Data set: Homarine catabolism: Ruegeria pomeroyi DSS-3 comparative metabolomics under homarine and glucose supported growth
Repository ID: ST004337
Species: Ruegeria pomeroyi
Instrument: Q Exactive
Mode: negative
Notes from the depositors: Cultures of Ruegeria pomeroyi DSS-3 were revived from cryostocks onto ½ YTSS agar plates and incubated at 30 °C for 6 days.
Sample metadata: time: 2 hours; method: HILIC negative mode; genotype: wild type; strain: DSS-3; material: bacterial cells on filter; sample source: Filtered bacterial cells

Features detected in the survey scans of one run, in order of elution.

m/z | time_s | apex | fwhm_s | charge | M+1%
172.970 | 1280 | 4.4e4 | 74 | - | -
159.030 | 1280 | 4.4e4 | 20 | - | -
200.057 | 1280 | 3.8e4 | 10 | - | -
158.908 | 1281 | 7.1e4 | 23 | - | -
214.081 | 1282 | 5.6e4 | 6 | - | -
157.908 | 1282 | 5.1e4 | 22 | - | -
160.909 | 1283 | 6.9e4 | 42 | - | -
199.170 | 1286 | 4.2e4 | 62 | - | -
103.039 | 1287 | 4.3e4 | 36 | - | -
155.045 | 1287 | 3.3e4 | 5 | - | -
121.051 | 1288 | 2.9e5 | 70 | - | -
96.984 | 1288 | 5.0e4 | 53 | - | -
147.055 | 1288 | 3.7e4 | 10 | - | -
122.024 | 1288 | 3.5e4 | 26 | - | -
61.017 | 1289 | 2.0e5 | 5 | - | -
210.059 | 1289 | 6.5e4 | 12 | - | -
96.959 | 1290 | 3.5e5 | 87 | - | -
192.972 | 1290 | 3.6e4 | 22 | - | -
61.043 | 1290 | 3.6e4 | 10 | - | -
93.019 | 1290 | 3.3e4 | 7 | - | -
169.051 | 1291 | 4.1e4 | 11 | - | -
156.907 | 1292 | 1.9e5 | 51 | - | -
68.994 | 1292 | 3.9e4 | 21 | - | -
190.061 | 1293 | 4.8e4 | 65 | - | -
61.037 | 1293 | 4.1e4 | 18 | - | -
218.068 | 1293 | 4.0e4 | 21 | - | -
116.958 | 1293 | 3.3e4 | 16 | - | -
111.019 | 1294 | 1.3e5 | 17 | - | -
61.026 | 1294 | 5.3e4 | 34 | - | -
164.065 | 1294 | 4.6e4 | 33 | - | -
112.003 | 1294 | 4.1e4 | 28 | - | -
173.977 | 1294 | 3.4e4 | 13 | - | -
243.100 | 1294 | 3.2e4 | 13 | - | -
80.011 | 1295 | 4.7e4 | 100 | - | -
156.995 | 1295 | 3.4e4 | 17 | - | -
96.008 | 1296 | 1.1e5 | 26 | - | -
168.077 | 1296 | 4.2e4 | 37 | - | -
167.057 | 1296 | 3.9e4 | 23 | - | -
246.100 | 1296 | 3.4e4 | 16 | - | -
214.080 | 1297 | 7.7e4 | 67 | - | -
227.269 | 1297 | 4.5e4 | 24 | - | -
194.905 | 1297 | 3.3e4 | 9 | - | -
140.965 | 1298 | 1.3e5 | 109 | - | -
121.059 | 1298 | 3.3e4 | 13 | - | -
86.023 | 1299 | 3.4e5 | 30 | - | -
111.055 | 1299 | 2.2e5 | 35 | - | -
61.007 | 1299 | 6.0e4 | 36 | - | -
230.104 | 1299 | 5.0e4 | 50 | - | -
85.003 | 1299 | 4.2e4 | 10 | - | -
99.007 | 1299 | 4.0e4 | 19 | - | -
211.073 | 1299 | 3.7e4 | 9 | - | -
96.044 | 1299 | 3.6e4 | 24 | - | -
124.050 | 1300 | 2.8e5 | 19 | - | -
157.011 | 1301 | 4.7e4 | 63 | - | -
78.958 | 1301 | 4.5e4 | 13 | - | -
71.013 | 1301 | 3.9e4 | 10 | - | -
226.073 | 1303 | 3.4e4 | 32 | - | -
228.070 | 1303 | 3.3e4 | 18 | - | -
185.046 | 1304 | 3.9e4 | 28 | - | -
146.024 | 1304 | 3.3e4 | 9 | - | -
76.990 | 1305 | 1.9e5 | 314 | - | -
196.062 | 1305 | 5.4e4 | 44 | - | -
131.035 | 1306 | 3.6e5 | 40 | - | -
74.023 | 1306 | 1.9e5 | 87 | - | -
113.034 | 1306 | 1.7e5 | 60 | - | -
61.001 | 1306 | 1.6e5 | 9 | - | -
123.030 | 1306 | 5.8e4 | 40 | - | -
61.009 | 1306 | 5.8e4 | 22 | - | -
203.057 | 1306 | 5.4e4 | 29 | - | -
171.138 | 1306 | 4.8e4 | 29 | - | -
217.073 | 1306 | 4.6e4 | 43 | - | -
102.018 | 1306 | 4.5e4 | 8 | - | -
229.084 | 1306 | 4.4e4 | 11 | - | -
255.100 | 1306 | 4.3e4 | 8 | - | -
169.051 | 1306 | 4.3e4 | 28 | - | -
135.038 | 1306 | 4.3e4 | 27 | - | -
143.035 | 1306 | 4.1e4 | 25 | - | -
192.077 | 1306 | 4.0e4 | 10 | - | -
213.088 | 1306 | 4.0e4 | 27 | - | -
237.124 | 1306 | 3.3e4 | 10 | - | -
164.057 | 1306 | 3.3e4 | 11 | - | -
204.089 | 1307 | 5.7e4 | 34 | - | -
156.040 | 1307 | 4.3e4 | 36 | - | -
147.055 | 1307 | 4.2e4 | 21 | - | -
127.014 | 1307 | 4.1e4 | 10 | - | -
158.035 | 1308 | 5.6e4 | 56 | - | -
241.084 | 1308 | 4.3e4 | 7 | - | -
61.043 | 1308 | 3.6e4 | 7 | - | -
214.933 | 1308 | 3.5e4 | 6 | - | -
61.018 | 1309 | 1.5e5 | 7 | - | -
218.104 | 1309 | 3.9e4 | 6 | - | -
61.017 | 1310 | 3.1e5 | 4 | - | -
165.041 | 1310 | 5.0e4 | 46 | - | -
227.267 | 1310 | 4.6e4 | 45 | - | -
88.039 | 1310 | 4.0e4 | 14 | - | -
115.029 | 1311 | 4.1e4 | 20 | - | -
173.957 | 1311 | 3.7e4 | 5 | - | -
147.019 | 1311 | 3.3e4 | 11 | - | -
154.946 | 1313 | 9.0e4 | 86 | - | -
107.037 | 1313 | 4.4e4 | 6 | - | -
